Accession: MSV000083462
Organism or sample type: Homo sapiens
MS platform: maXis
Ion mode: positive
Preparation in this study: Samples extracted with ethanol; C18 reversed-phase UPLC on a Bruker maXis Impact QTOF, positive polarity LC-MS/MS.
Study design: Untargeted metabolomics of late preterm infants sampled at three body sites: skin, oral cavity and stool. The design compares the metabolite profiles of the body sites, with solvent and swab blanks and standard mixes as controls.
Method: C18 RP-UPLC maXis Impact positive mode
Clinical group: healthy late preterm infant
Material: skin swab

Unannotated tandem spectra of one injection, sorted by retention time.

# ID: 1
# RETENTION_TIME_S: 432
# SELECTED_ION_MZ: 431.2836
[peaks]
89.061 / 5
133.089 / 6
149.131 / 2
163.147 / 2
207.055 / 3
251.084 / 3
277.094 / 2
321.124 / 3
393.351 / 3
406.257 / 4
406.762 / 3
428.273 / 24
428.777 / 32
429.322 / 100
431.282 / 39

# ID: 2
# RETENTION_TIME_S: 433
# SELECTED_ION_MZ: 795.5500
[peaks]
793.530 / 1
795.550 / 100

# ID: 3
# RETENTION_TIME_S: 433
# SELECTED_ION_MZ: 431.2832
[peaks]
89.061 / 7
133.085 / 3
177.114 / 3
197.013 / 3
251.077 / 4
309.283 / 4
428.274 / 27
428.777 / 23
429.213 / 3
429.322 / 100
431.283 / 58

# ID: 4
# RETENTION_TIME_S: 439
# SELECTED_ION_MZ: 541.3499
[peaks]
71.088 / 1
89.062 / 4
133.086 / 5
135.114 / 1
144.078 / 1
171.102 / 1
177.110 / 2
189.115 / 1
207.057 / 1
230.157 / 2
251.079 / 1
289.163 / 1
318.717 / 1
333.194 / 2
363.172 / 1
371.226 / 1
503.330 / 3
516.326 / 1
538.341 / 8
538.837 / 6
539.251 / 1
539.337 / 3
541.349 / 100

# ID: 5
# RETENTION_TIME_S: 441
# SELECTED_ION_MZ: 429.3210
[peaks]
85.104 / 1
89.060 / 1
133.087 / 1
177.112 / 1
183.081 / 1
207.055 / 1
225.062 / 1
233.072 / 1
240.111 / 2
249.117 / 1
251.081 / 2
274.184 / 1
277.094 / 2
309.279 / 1
337.176 / 1
406.261 / 2
406.760 / 1
427.301 / 1
429.321 / 100

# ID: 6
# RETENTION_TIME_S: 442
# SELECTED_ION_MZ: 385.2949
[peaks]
145.019 / 2
148.059 / 1
161.063 / 1
196.082 / 2
205.091 / 1
207.055 / 4
225.065 / 2
227.107 / 2
233.072 / 3
251.083 / 4
252.167 / 1
271.135 / 1
274.181 / 1
277.098 / 5
295.114 / 1
321.126 / 2
362.235 / 5
365.153 / 1
385.294 / 100

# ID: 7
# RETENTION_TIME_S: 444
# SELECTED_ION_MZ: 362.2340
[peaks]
145.018 / 3
149.024 / 3
161.066 / 7
163.026 / 7
163.076 / 3
183.077 / 3
189.044 / 8
205.089 / 3
207.053 / 11
208.057 / 3
225.066 / 5
227.106 / 3
233.071 / 11
249.121 / 3
251.081 / 20
259.086 / 3
277.096 / 10
303.110 / 5
321.121 / 5
340.222 / 16
340.722 / 5
362.234 / 100

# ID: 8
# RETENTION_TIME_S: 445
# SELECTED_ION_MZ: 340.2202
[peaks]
105.033 / 13
145.019 / 4
148.056 / 6
161.066 / 10
163.030 / 5
163.075 / 18
181.038 / 8
183.077 / 10
189.042 / 6
205.090 / 11
207.055 / 17
225.065 / 4
227.107 / 7
233.069 / 15
249.117 / 9
251.082 / 26
252.167 / 3
275.193 / 3
277.096 / 23
298.275 / 5
318.206 / 17
318.709 / 5
320.201 / 3
321.124 / 9
338.109 / 3
340.220 / 100

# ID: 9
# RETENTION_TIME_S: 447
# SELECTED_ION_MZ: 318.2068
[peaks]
89.024 / 4
105.034 / 9
106.037 / 5
145.021 / 4
149.060 / 25
150.063 / 14
161.067 / 10
163.029 / 7
181.038 / 7
183.077 / 11
189.045 / 14
205.091 / 13
207.056 / 20
225.068 / 7
227.105 / 9
233.071 / 17
251.080 / 29
275.189 / 5
277.096 / 23
296.195 / 7
318.207 / 100

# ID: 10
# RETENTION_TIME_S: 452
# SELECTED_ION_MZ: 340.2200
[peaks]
105.035 / 26
125.100 / 4
161.066 / 15
163.026 / 12
163.078 / 26
181.038 / 7
183.083 / 7
189.045 / 5
205.097 / 8
207.053 / 17
215.059 / 4
225.065 / 6
227.106 / 4
233.070 / 9
249.114 / 11
251.081 / 26
252.164 / 5
277.097 / 12
280.263 / 9
281.266 / 5
296.188 / 5
298.280 / 22
318.213 / 21
318.714 / 6
321.127 / 12
338.112 / 10
340.220 / 100

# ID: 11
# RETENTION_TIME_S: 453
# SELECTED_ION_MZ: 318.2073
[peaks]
100.991 / 6
105.034 / 18
106.038 / 12
145.020 / 6
149.059 / 22
150.064 / 25
161.062 / 8
163.027 / 16
181.039 / 10
183.079 / 18
189.041 / 10
205.089 / 8
207.056 / 20
225.063 / 5
227.103 / 19
233.073 / 9
251.082 / 41
277.098 / 24
296.193 / 11
296.695 / 6
303.115 / 6
318.206 / 100

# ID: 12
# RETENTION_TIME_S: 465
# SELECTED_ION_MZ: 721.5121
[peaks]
133.083 / 1
337.108 / 1
511.218 / 1
719.449 / 2
719.495 / 2
721.511 / 100

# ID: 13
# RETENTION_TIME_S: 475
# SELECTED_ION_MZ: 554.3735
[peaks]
551.391 / 6
552.384 / 4
554.375 / 100

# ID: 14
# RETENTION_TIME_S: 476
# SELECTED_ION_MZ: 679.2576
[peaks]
337.031 / 2
337.106 / 51
338.109 / 7
365.137 / 100
366.140 / 21
367.143 / 2
677.486 / 35

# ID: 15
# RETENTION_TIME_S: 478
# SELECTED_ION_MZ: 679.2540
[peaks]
337.106 / 33
338.109 / 7
365.136 / 63
366.140 / 13
367.141 / 4
677.486 / 100

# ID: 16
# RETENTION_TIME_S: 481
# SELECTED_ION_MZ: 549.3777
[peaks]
233.074 / 5
337.105 / 17
338.102 / 3
546.408 / 53
547.364 / 14
547.415 / 20
549.379 / 100

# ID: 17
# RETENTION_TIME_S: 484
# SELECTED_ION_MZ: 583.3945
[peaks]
133.089 / 6
558.017 / 23
581.361 / 5
581.409 / 7
583.395 / 100

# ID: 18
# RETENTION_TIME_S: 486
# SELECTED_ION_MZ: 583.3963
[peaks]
133.090 / 3
227.127 / 3
475.998 / 4
558.016 / 14
583.394 / 100

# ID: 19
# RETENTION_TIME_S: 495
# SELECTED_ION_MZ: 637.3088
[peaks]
147.118 / 7
239.047 / 4
337.025 / 21
338.029 / 4
393.089 / 36
394.092 / 7
469.121 / 6
525.182 / 35
526.188 / 8
581.245 / 100
582.249 / 36
583.253 / 5
637.309 / 43

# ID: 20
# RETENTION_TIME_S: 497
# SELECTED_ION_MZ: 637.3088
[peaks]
147.117 / 9
189.164 / 2
239.047 / 5
295.108 / 3
337.024 / 31
338.029 / 4
393.087 / 37
394.089 / 6
469.120 / 6
525.182 / 34
526.187 / 10
527.192 / 2
581.245 / 100
582.248 / 32
583.249 / 5
637.307 / 40

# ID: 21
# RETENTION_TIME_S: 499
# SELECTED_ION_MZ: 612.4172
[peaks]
259.034 / 3
337.103 / 5
393.353 / 3
609.361 / 3
609.404 / 2
612.416 / 100

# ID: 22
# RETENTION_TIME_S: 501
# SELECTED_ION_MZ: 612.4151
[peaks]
269.136 / 2
317.173 / 4
337.111 / 2
609.420 / 2
610.400 / 2
612.415 / 100

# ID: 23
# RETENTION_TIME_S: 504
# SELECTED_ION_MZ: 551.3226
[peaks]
337.106 / 3
449.250 / 11
451.264 / 6
477.252 / 12
478.247 / 5
493.239 / 3
548.360 / 4
549.301 / 6
549.385 / 4
551.321 / 100

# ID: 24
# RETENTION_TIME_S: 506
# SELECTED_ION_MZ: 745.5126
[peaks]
743.463 / 3
745.510 / 100

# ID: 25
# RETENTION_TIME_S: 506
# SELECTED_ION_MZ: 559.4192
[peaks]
557.357 / 5
557.396 / 5
559.422 / 100

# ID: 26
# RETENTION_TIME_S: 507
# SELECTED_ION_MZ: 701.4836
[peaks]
337.106 / 8
701.485 / 100

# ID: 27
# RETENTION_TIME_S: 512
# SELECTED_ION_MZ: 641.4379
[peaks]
325.206 / 3
337.111 / 2
639.355 / 2
639.396 / 3
639.467 / 4
641.436 / 100

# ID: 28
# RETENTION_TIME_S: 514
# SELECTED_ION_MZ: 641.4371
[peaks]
325.198 / 3
337.110 / 5
638.428 / 2
639.407 / 1
641.437 / 100

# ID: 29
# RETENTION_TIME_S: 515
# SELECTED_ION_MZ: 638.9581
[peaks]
175.133 / 63
325.199 / 100
337.101 / 70
389.255 / 44
563.382 / 47
635.401 / 53
635.446 / 53
637.363 / 54
637.437 / 62

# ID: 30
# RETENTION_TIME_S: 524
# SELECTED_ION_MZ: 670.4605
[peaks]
337.110 / 6
667.409 / 10
667.513 / 4
668.412 / 4
668.516 / 6
670.458 / 100
